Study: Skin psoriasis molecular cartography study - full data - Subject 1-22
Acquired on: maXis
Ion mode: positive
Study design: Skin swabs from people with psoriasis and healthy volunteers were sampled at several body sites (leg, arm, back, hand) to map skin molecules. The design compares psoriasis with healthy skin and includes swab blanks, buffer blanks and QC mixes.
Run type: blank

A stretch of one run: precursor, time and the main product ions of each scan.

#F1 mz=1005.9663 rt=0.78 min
127.0109 8, 329.8766 7, 371.9473 6, 639.9355 5, 715.9817 8, 901.9962 8, 921.9857 7, 943.9908 25, 944.0605 10, 1005.9664 100

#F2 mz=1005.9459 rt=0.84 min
83.0205 14, 84.0792 25, 86.0978 22, 319.9424 16, 565.9701 13, 621.9120 13, 789.9960 31, 901.9928 21, 921.9998 16, 943.9964 100

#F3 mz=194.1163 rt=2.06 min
135.0423 13, 194.1180 100

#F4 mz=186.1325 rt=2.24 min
104.0586 22, 158.8827 23, 163.1168 95, 169.0880 50, 181.1243 21, 186.1323 100

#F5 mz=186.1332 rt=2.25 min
140.0740 28, 144.0076 25, 145.0985 23, 163.1144 54, 171.0936 23, 176.0306 24, 181.1275 86, 186.1339 100

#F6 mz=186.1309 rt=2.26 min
86.0969 64, 97.0661 69, 128.9502 46, 163.1175 100, 164.1172 73, 169.0649 67, 171.0683 53, 181.0973 36, 181.1238 62, 181.9488 88

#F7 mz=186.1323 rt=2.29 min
75.0249 13, 99.0631 10, 126.0275 12, 127.0917 20, 145.9933 8, 147.0842 5, 163.0835 9, 163.1152 100, 181.1222 17, 186.1323 33

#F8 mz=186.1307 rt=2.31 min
97.0431 15, 97.0620 15, 139.1114 7, 163.1156 100, 164.1188 6, 180.0207 18, 181.1231 33, 182.1284 9, 186.1309 79

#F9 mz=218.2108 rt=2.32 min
165.1129 14, 189.0926 4, 218.2107 100

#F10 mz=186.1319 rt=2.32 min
89.0409 14, 99.0640 18, 127.0932 17, 140.1428 17, 153.9531 10, 163.1134 64, 164.1208 40, 169.0841 16, 181.1244 71, 186.1320 100

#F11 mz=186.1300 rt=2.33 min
106.9449 12, 107.0524 8, 127.0920 41, 128.0950 10, 143.0860 12, 145.1062 23, 163.1129 88, 169.0890 11, 181.1308 23, 186.1336 100

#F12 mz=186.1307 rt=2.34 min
93.0382 14, 95.0174 15, 127.0946 28, 145.1106 15, 146.1045 12, 163.1163 75, 164.1175 13, 181.1285 88, 182.1275 13, 186.1318 100
